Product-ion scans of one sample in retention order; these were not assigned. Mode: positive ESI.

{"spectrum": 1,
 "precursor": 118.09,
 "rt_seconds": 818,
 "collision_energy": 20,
 "msms": {"118.09": 100}}

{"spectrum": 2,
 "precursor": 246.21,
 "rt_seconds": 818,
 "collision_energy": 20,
 "msms": {"246.21": 100, "88.08": 17}}

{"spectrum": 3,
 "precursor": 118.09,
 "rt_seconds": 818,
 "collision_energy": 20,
 "msms": {"118.09": 100}}

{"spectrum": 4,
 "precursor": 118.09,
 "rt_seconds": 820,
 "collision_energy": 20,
 "msms": {"118.09": 100}}

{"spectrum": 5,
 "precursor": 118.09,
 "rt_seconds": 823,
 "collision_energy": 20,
 "msms": {"118.09": 100, "72.08": 37}}

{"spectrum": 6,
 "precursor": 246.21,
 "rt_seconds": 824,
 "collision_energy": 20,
 "msms": {"246.21": 100, "88.08": 24}}

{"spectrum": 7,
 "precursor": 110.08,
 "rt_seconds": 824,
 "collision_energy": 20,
 "msms": {"83.06": 100, "82.06": 90}}

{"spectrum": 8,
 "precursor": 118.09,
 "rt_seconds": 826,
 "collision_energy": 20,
 "msms": {"118.09": 100}}

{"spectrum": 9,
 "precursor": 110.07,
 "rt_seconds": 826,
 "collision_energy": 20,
 "msms": {"83.06": 93, "82.06": 100}}

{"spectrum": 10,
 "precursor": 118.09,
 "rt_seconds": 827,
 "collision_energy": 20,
 "msms": {"118.09": 100}}

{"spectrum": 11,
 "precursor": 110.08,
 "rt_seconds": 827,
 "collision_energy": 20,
 "msms": {"83.06": 91, "82.06": 100}}

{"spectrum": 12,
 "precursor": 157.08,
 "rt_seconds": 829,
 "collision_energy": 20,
 "msms": {"111.08": 5, "110.08": 100, "95.06": 9, "93.05": 10, "83.06": 20, "82.06": 9}}

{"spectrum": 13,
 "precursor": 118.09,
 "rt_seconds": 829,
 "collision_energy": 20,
 "msms": {"118.09": 100}}

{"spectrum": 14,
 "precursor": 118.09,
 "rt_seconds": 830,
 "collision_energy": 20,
 "msms": {"118.09": 100}}

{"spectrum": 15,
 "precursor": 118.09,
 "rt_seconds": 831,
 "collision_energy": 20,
 "msms": {"118.09": 100}}

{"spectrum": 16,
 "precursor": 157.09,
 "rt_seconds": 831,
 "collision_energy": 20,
 "msms": {"111.08": 4, "110.08": 100, "98.98": 5, "95.06": 10, "93.05": 13, "83.06": 24, "82.06": 8}}

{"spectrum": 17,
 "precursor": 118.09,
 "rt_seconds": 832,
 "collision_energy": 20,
 "msms": {"118.09": 100}}

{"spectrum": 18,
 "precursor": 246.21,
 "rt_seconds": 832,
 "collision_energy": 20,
 "msms": {"246.21": 100, "228.20": 24, "88.08": 29}}

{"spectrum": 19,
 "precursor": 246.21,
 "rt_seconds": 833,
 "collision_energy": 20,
 "msms": {"246.21": 100}}

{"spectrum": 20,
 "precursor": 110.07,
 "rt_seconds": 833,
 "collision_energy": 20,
 "msms": {"83.06": 100, "82.06": 68}}

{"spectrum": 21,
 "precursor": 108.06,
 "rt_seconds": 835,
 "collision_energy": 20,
 "msms": {"81.05": 100}}

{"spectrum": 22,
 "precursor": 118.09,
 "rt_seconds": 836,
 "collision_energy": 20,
 "msms": {"118.09": 100}}

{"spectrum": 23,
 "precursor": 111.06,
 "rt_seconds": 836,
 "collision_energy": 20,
 "msms": {"82.06": 100}}

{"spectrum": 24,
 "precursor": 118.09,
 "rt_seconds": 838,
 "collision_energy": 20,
 "msms": {"118.09": 100}}

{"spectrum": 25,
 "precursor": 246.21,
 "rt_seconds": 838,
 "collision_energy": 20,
 "msms": {"246.21": 100, "228.20": 19, "106.09": 20, "81.07": 20, "70.07": 24}}

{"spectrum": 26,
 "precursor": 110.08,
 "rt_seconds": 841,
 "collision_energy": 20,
 "msms": {"82.06": 100}}

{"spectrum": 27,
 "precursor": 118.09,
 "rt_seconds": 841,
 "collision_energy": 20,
 "msms": {"118.09": 100}}

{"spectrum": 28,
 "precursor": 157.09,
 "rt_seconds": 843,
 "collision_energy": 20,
 "msms": {"111.08": 5, "110.08": 100, "98.98": 4, "95.07": 9, "93.05": 14, "83.06": 19, "82.06": 7, "81.05": 4}}

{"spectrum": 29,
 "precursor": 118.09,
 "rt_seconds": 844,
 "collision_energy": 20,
 "msms": {"118.09": 100}}

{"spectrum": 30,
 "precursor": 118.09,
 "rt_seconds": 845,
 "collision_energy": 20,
 "msms": {"118.09": 100}}

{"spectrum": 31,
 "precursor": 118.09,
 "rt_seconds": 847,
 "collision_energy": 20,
 "msms": {"118.09": 100}}

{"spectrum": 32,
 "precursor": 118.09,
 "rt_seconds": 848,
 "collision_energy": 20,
 "msms": {"118.09": 100}}

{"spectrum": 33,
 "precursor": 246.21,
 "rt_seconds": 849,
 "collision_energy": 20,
 "msms": {"246.21": 100, "88.08": 36, "70.07": 26}}

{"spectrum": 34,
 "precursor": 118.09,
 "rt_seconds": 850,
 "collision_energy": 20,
 "msms": {"118.09": 100}}

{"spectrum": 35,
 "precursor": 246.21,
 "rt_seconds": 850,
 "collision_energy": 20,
 "msms": {"246.21": 100, "88.08": 28, "70.07": 30}}

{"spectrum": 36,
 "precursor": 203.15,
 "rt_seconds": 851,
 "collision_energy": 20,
 "msms": {"70.07": 100}}

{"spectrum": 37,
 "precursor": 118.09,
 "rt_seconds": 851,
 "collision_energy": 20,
 "msms": {"118.09": 100}}

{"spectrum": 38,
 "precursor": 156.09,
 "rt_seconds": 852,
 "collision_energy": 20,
 "msms": {"156.08": 8, "111.08": 6, "110.08": 100, "98.98": 7, "95.07": 7, "93.05": 7, "83.06": 22, "82.06": 5}}

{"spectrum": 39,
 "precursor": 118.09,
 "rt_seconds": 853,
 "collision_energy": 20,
 "msms": {"118.09": 100}}

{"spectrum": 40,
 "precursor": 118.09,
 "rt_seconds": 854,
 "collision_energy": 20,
 "msms": {"118.09": 100}}

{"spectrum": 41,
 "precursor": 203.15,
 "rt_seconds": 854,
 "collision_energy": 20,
 "msms": {"116.08": 38, "71.06": 42, "70.07": 100}}

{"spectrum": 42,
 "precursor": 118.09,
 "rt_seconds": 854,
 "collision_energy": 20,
 "msms": {"118.09": 100}}

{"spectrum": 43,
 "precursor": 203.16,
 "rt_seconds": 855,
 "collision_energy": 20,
 "msms": {"116.08": 73, "71.06": 54, "70.07": 100}}

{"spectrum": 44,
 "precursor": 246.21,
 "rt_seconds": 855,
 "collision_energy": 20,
 "msms": {"246.21": 100, "88.08": 28}}

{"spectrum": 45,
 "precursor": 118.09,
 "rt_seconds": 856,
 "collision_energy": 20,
 "msms": {"118.09": 100}}

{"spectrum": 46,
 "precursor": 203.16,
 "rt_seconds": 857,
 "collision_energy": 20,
 "msms": {"203.15": 33, "116.08": 55, "88.09": 31, "71.06": 60, "70.07": 100}}

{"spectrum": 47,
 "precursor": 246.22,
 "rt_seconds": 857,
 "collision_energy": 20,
 "msms": {"246.21": 100, "228.20": 21, "88.08": 29}}

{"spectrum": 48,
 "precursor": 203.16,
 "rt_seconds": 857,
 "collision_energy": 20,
 "msms": {"203.16": 40, "116.07": 40, "88.09": 25, "71.06": 63, "70.07": 100}}

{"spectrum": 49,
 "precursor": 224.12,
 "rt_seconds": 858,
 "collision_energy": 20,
 "msms": {"74.06": 100}}

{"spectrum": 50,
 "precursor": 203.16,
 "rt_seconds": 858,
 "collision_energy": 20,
 "msms": {"203.16": 40, "116.07": 50, "88.09": 21, "71.06": 38, "70.07": 100}}

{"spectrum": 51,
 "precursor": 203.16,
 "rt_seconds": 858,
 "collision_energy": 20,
 "msms": {"203.16": 34, "116.08": 37, "71.06": 36, "70.07": 100}}

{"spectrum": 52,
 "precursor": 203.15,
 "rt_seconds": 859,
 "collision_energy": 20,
 "msms": {"203.16": 61, "116.08": 58, "115.09": 37, "88.09": 31, "71.06": 93, "70.07": 100}}

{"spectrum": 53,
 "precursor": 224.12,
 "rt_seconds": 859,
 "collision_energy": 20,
 "msms": {"206.11": 100}}

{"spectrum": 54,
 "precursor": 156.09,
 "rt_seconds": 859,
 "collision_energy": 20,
 "msms": {"156.08": 10, "111.08": 6, "110.08": 100, "98.98": 7, "95.06": 9, "93.05": 13, "83.06": 24, "82.06": 7}}

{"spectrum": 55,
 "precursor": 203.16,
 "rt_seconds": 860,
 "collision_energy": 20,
 "msms": {"203.16": 64, "172.11": 24, "158.13": 21, "116.08": 68, "88.09": 31, "71.06": 63, "70.07": 100}}

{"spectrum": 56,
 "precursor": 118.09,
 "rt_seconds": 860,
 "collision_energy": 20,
 "msms": {"118.09": 100}}

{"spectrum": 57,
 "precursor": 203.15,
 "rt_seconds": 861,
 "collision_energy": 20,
 "msms": {"203.16": 24, "116.08": 44, "88.09": 23, "71.06": 40, "70.07": 100}}

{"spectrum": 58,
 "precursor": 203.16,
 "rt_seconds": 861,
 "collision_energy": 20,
 "msms": {"203.16": 47, "172.11": 19, "158.14": 22, "133.10": 18, "116.08": 63, "88.09": 30, "71.06": 60, "70.07": 100}}

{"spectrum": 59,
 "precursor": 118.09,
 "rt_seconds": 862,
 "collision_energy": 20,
 "msms": {"118.09": 100}}

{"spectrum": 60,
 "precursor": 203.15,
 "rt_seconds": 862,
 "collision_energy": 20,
 "msms": {"203.16": 52, "172.11": 16, "158.13": 17, "116.08": 62, "88.09": 26, "71.06": 54, "70.07": 100}}

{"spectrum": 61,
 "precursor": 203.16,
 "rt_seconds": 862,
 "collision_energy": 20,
 "msms": {"203.16": 42, "158.13": 15, "119.02": 15, "116.08": 58, "88.09": 23, "71.06": 60, "70.07": 100}}

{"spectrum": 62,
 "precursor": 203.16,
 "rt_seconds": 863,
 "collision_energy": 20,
 "msms": {"203.16": 55, "158.13": 17, "116.08": 47, "88.09": 39, "71.06": 44, "70.07": 100}}

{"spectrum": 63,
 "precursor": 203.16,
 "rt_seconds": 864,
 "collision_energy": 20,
 "msms": {"203.16": 58, "172.11": 17, "158.13": 20, "116.08": 59, "88.09": 22, "71.06": 32, "70.07": 100}}

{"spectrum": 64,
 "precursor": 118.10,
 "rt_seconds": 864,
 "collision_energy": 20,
 "msms": {"118.09": 100}}

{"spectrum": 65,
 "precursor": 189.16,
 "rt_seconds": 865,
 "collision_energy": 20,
 "msms": {"130.09": 42, "84.08": 100}}

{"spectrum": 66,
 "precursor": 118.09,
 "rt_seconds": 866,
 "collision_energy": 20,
 "msms": {"118.09": 100}}

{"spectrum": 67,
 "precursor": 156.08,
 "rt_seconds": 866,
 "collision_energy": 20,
 "msms": {"156.08": 10, "111.08": 10, "110.08": 100, "98.98": 10, "95.06": 7, "93.05": 8, "83.06": 20, "82.06": 12, "81.05": 6}}

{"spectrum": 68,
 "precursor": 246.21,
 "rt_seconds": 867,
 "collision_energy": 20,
 "msms": {"246.21": 100, "228.20": 21, "88.08": 17}}

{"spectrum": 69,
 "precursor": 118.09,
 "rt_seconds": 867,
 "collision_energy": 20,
 "msms": {"118.09": 100}}

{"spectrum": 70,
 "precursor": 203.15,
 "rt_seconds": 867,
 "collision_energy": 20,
 "msms": {"203.16": 55, "158.13": 16, "116.08": 53, "88.09": 37, "72.08": 11, "71.06": 36, "70.07": 100}}

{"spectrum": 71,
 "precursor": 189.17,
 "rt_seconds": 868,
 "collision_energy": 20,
 "msms": {"189.17": 21, "130.09": 28, "84.08": 100}}

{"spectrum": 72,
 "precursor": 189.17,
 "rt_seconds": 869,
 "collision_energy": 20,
 "msms": {"130.09": 41, "84.09": 100}}

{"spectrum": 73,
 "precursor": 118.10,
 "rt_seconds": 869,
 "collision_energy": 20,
 "msms": {"118.09": 100}}

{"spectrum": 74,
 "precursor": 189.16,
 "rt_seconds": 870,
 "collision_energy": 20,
 "msms": {"130.09": 19, "84.09": 100}}

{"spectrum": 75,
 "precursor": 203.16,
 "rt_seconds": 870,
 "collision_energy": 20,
 "msms": {"203.16": 60, "158.13": 11, "116.08": 47, "88.09": 21, "71.06": 44, "70.07": 100}}

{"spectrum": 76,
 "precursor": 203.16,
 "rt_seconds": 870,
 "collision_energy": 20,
 "msms": {"203.16": 58, "158.13": 11, "133.10": 12, "116.08": 47, "88.09": 45, "72.08": 14, "71.06": 51, "70.07": 100}}

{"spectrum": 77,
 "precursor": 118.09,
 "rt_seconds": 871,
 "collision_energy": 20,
 "msms": {"118.09": 100}}

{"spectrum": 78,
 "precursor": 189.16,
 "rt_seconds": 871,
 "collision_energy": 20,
 "msms": {"189.17": 24, "130.09": 39, "84.08": 100}}

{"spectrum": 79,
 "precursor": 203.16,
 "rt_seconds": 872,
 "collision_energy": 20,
 "msms": {"203.16": 49, "158.13": 22, "116.08": 37, "88.09": 26, "71.06": 26, "70.07": 100}}

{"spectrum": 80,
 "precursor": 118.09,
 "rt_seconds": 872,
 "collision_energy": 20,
 "msms": {"118.09": 100}}

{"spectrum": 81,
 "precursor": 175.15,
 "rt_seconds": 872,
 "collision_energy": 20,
 "msms": {"84.09": 100}}

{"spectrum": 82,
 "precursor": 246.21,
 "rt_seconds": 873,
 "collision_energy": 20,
 "msms": {"246.21": 100, "88.08": 26}}

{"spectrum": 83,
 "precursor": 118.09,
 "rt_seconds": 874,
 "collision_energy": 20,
 "msms": {"118.09": 100}}

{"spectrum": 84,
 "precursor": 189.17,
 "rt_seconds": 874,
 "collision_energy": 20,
 "msms": {"189.17": 26, "130.09": 29, "84.08": 100}}

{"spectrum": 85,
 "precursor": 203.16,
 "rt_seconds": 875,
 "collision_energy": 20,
 "msms": {"203.16": 65, "158.13": 19, "116.08": 45, "88.09": 40, "71.06": 48, "70.07": 100}}

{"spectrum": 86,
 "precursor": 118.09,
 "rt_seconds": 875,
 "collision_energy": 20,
 "msms": {"118.09": 100}}

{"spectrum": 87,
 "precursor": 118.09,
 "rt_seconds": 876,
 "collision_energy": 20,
 "msms": {"118.09": 100}}

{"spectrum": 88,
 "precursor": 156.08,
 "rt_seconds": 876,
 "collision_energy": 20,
 "msms": {"156.08": 12, "110.08": 100, "98.98": 13, "93.05": 15, "83.06": 20, "82.06": 12}}

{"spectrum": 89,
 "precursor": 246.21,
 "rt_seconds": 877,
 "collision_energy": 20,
 "msms": {"246.21": 100, "88.08": 27}}

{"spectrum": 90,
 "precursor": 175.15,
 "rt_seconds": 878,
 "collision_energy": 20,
 "msms": {"130.09": 36, "84.08": 100}}

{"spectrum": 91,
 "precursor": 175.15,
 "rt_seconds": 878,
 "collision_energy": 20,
 "msms": {"175.15": 22, "130.09": 26, "84.08": 100}}

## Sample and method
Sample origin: Homo sapiens
Mass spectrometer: Bruker Impact II QqTOF
Preparation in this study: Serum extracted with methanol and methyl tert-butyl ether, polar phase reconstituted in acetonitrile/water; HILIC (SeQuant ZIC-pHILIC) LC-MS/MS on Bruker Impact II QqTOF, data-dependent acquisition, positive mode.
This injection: clinical group: compensated NAFLD-related cirrhosis; method: HILIC; SeQuant ZIC-pHILIC Column; Bruker Impact II QqTOF; material: serum; chromatography: HILIC; SeQuant ZIC-pHILIC Column
Dataset: Cirrhosis-related metabolomics study
Repository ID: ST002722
